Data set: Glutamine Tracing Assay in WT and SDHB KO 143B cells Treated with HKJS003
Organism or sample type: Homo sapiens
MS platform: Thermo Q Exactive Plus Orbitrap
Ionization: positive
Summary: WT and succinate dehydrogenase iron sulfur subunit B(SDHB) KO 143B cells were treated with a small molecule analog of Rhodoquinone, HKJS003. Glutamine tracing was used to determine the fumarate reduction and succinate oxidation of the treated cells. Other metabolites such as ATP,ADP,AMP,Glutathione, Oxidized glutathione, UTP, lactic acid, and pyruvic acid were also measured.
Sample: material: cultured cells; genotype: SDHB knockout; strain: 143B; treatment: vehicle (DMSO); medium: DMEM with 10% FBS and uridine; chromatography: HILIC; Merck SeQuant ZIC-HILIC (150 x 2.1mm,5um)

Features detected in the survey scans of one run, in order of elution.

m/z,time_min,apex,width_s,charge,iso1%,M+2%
220.925,6.77,4.9e4,81,-,-,-
138.053,6.80,3.3e5,11,-,-,-
143.069,6.80,1.6e5,9,-,-,-
144.066,6.80,1.3e5,17,-,-,-
141.114,6.80,1.1e5,62,-,-,-
143.082,6.80,1.1e5,39,-,-,-
164.071,6.80,1.0e5,14,-,-,-
98.061,6.80,1.0e5,20,-,-,-
142.948,6.80,9.2e4,65,-,-,-
155.118,6.80,6.5e4,55,-,-,-
226.176,6.80,6.1e4,59,-,-,-
153.066,6.80,5.1e4,22,-,-,-
158.092,6.82,4.2e5,14,-,-,-
73.076,6.82,2.0e5,11,-,-,-
160.097,6.82,1.6e5,11,-,-,-
170.096,6.82,1.1e5,23,-,-,-
252.049,6.82,1.1e5,23,-,-,-
203.223,6.82,9.6e4,90,-,-,-
332.175,6.82,7.4e4,13,-,-,-
151.087,6.82,5.4e4,33,-,-,-
150.091,6.82,5.3e4,56,-,-,-
161.032,6.82,4.7e4,11,-,-,-
760.221,6.82,4.6e4,64,-,-,-
245.150,6.82,4.6e4,11,-,-,-
251.200,6.82,4.0e4,22,-,-,-
204.063,6.84,3.9e5,14,-,-,-
95.061,6.84,3.4e5,53,-,-,-
211.105,6.84,3.4e5,14,-,-,-
437.133,6.84,1.4e5,19,-,-,-
223.108,6.84,1.3e5,17,-,-,-
117.077,6.84,1.2e5,13,-,-,-
116.080,6.84,1.2e5,17,-,-,-
109.076,6.84,1.0e5,72,-,-,-
371.163,6.84,9.6e4,23,-,-,-
192.074,6.84,8.6e4,32,-,-,-
357.147,6.84,8.0e4,17,-,-,-
146.154,6.84,7.3e4,59,-,-,-
109.065,6.84,6.6e4,14,-,-,-
220.037,6.84,5.7e4,17,-,-,-
83.086,6.84,5.7e4,62,-,-,-
191.130,6.84,5.4e4,16,-,-,-
170.081,6.84,5.0e4,32,-,-,-
130.123,6.84,4.0e4,61,-,-,-
118.066,6.87,4.4e5,17,-,-,-
121.065,6.87,2.4e5,17,-,-,-
129.139,6.87,2.0e5,95,-,-,-
137.060,6.87,1.4e5,13,-,-,-
327.158,6.87,9.6e4,19,-,-,-
126.103,6.87,9.5e4,19,-,-,-
106.053,6.87,8.2e4,110,-,-,-
206.081,6.87,8.1e4,16,-,-,-
103.055,6.87,7.8e4,16,-,-,-
107.049,6.87,7.3e4,20,-,-,-
286.238,6.87,5.7e4,45,-,-,-
152.107,6.87,5.7e4,13,-,-,-
160.107,6.87,5.3e4,14,-,-,-
164.107,6.87,5.0e4,120,-,-,-
190.050,6.87,4.8e4,114,-,-,-
83.061,6.89,4.4e5,11,-,-,-
104.107,6.89,3.9e5,11,-,-,-
241.155,6.89,3.4e5,14,-,-,-
101.108,6.89,2.8e5,65,-,-,-
132.081,6.89,1.1e5,14,-,-,-
171.090,6.89,1.0e5,14,-,-,-
260.059,6.89,9.2e4,12,-,-,-
126.092,6.89,8.4e4,51,-,-,-
160.076,6.89,8.2e4,16,-,-,-
632.157,6.89,8.0e4,13,-,-,-
445.165,6.89,7.5e4,17,-,-,-
267.072,6.89,6.8e4,19,-,-,-
208.133,6.89,3.9e4,52,-,-,-
72.045,6.89,3.8e4,22,-,-,-
183.079,6.92,2.6e5,20,-,-,-
181.122,6.92,4.6e4,55,-,-,-
223.169,6.92,4.4e4,52,-,-,-
247.106,6.92,4.3e4,10,-,-,-
380.337,6.92,3.3e4,22,-,-,-
163.054,6.94,2.5e5,42,-,-,-
429.101,6.94,1.9e5,16,1,27,-
242.019,6.94,1.8e5,22,-,-,-
182.073,6.94,1.6e5,12,-,-,-
193.095,6.94,7.4e4,37,-,-,-
166.065,6.94,6.9e4,29,-,-,-
445.075,6.94,6.0e4,9,-,-,-
337.144,6.94,5.0e4,28,-,-,-
286.104,6.96,9.5e4,17,-,-,-
150.059,6.96,7.2e4,45,-,-,-
306.159,6.96,5.8e4,16,-,-,-
171.138,6.96,5.7e4,42,-,-,-
311.023,6.96,5.6e4,20,-,-,-
570.458,6.96,5.5e4,64,-,-,-
307.065,6.96,5.3e4,16,-,-,-
192.138,6.96,5.0e4,58,-,-,-
405.200,6.96,4.7e4,22,-,-,-
136.112,6.96,4.7e4,55,-,-,-
97.992,6.96,4.4e4,26,-,-,-
118.093,6.96,4.2e4,16,-,-,-
322.187,6.96,4.1e4,10,-,-,-
261.145,6.96,3.7e4,10,-,-,-
400.244,6.96,3.2e4,7,-,-,-
412.189,6.96,2.7e4,13,-,-,-
122.081,6.99,4.0e5,12,-,-,-
112.112,6.99,1.3e5,91,-,-,-
105.045,6.99,9.6e4,16,-,-,-
343.234,6.99,7.7e4,19,-,-,-
407.107,6.99,4.6e4,9,-,-,-
133.062,6.99,3.7e4,16,-,-,-
168.077,6.99,3.3e4,10,-,-,-
146.081,7.01,2.4e5,20,-,-,-
248.027,7.01,2.1e5,13,-,-,-
110.060,7.01,1.6e5,30,-,-,-
82.066,7.01,6.8e4,23,-,-,-
285.070,7.01,6.0e4,13,-,-,-
198.007,7.01,5.6e4,23,-,-,-
169.097,7.01,4.7e4,16,-,-,-
180.102,7.01,3.5e4,39,-,-,-
237.196,7.01,2.5e4,7,-,-,-
139.018,7.04,1.5e5,27,-,-,-
125.038,7.04,1.2e5,36,-,-,-
230.114,7.04,7.2e4,14,-,-,-
222.112,7.04,6.6e4,26,-,-,-
264.001,7.04,5.9e4,12,-,-,-
139.988,7.04,5.6e4,19,-,-,-
168.978,7.04,4.8e4,41,-,-,-
186.113,7.04,4.3e4,20,-,-,-
131.156,7.04,3.5e4,20,-,-,-
82.014,7.04,3.3e4,17,-,-,-
84.064,7.04,3.2e4,20,-,-,-
332.009,7.04,3.0e4,7,-,-,-
229.155,7.06,2.6e5,15,1,16,-
284.036,7.06,5.2e4,7,-,-,-
198.017,7.06,5.1e4,22,-,-,-
393.298,7.06,4.5e4,13,-,-,-
263.133,7.06,3.4e4,22,-,-,-
142.098,7.06,2.6e4,17,-,-,-
141.051,7.08,7.5e4,19,-,-,-
151.035,7.08,6.6e4,30,-,-,-
186.944,7.08,6.1e4,7,-,-,-
163.133,7.08,5.6e4,61,-,-,-
234.918,7.08,5.5e4,7,-,-,-
172.034,7.08,5.0e4,15,-,-,-
120.973,7.08,4.1e4,9,-,-,-
215.158,7.08,3.8e4,12,-,-,-
383.218,7.08,3.4e4,13,-,-,-
164.067,7.11,3.7e5,97,-,-,-
144.928,7.11,2.3e5,13,-,-,-
156.991,7.11,2.3e5,87,-,-,-
74.095,7.11,1.0e5,15,-,-,-
371.113,7.11,7.7e4,13,-,-,-
105.045,7.11,7.1e4,9,-,-,-
168.946,7.11,6.6e4,9,-,-,-
122.007,7.11,5.4e4,17,-,-,-
355.119,7.11,5.3e4,9,-,-,-
130.154,7.11,5.1e4,51,-,-,-
161.092,7.11,4.7e4,19,-,-,-
350.102,7.11,4.5e4,9,-,-,-
314.269,7.11,3.1e4,26,-,-,-
144.102,7.13,2.2e5,6,-,-,-
225.131,7.13,1.6e5,199,-,-,-
181.009,7.13,8.4e4,14,-,-,-
118.082,7.13,6.8e4,33,-,-,-
73.077,7.13,6.4e4,26,-,-,-
101.116,7.13,5.5e4,110,-,-,-
344.134,7.13,5.2e4,10,-,-,-
212.033,7.13,5.1e4,9,-,-,-
550.629,7.13,4.1e4,26,-,-,-
118.082,7.13,4.1e4,17,-,-,-
417.377,7.13,3.4e4,16,-,-,-
361.198,7.13,3.2e4,12,-,-,-
237.185,7.13,3.1e4,13,-,-,-
205.086,7.13,3.1e4,19,-,-,-
212.085,7.13,2.9e4,10,-,-,-
330.073,7.13,2.5e4,10,-,-,-
88.113,7.16,1.2e5,187,-,-,-
158.986,7.16,8.5e4,35,-,-,-
162.125,7.16,4.7e4,12,-,-,-
177.001,7.16,3.9e4,6,-,-,-
186.149,7.16,3.8e4,46,-,-,-
162.099,7.16,3.5e4,10,-,-,-
708.511,7.16,3.0e4,22,-,-,-
149.096,7.16,3.0e4,14,-,-,-
134.071,7.16,2.5e4,13,-,-,-
97.065,7.16,2.3e4,13,-,-,-
178.109,7.18,1.8e5,14,-,-,-
163.110,7.18,1.0e5,12,-,-,-
184.170,7.18,7.7e4,54,-,-,-
141.102,7.18,6.4e4,49,-,-,-
213.160,7.18,5.7e4,43,-,-,-
560.471,7.18,5.4e4,28,-,-,-
177.051,7.18,5.3e4,9,-,-,-
103.039,7.18,4.6e4,9,-,-,-
686.201,7.18,3.9e4,20,-,-,-
420.332,7.18,3.8e4,15,-,-,-
339.264,7.18,3.5e4,25,-,-,-
185.129,7.18,3.1e4,19,-,-,-
105.070,7.18,2.7e4,10,-,-,-
416.373,7.21,1.2e5,39,-,-,-
134.081,7.21,1.0e5,23,-,-,-
165.051,7.21,8.0e4,10,-,-,-
139.087,7.21,6.2e4,82,-,-,-
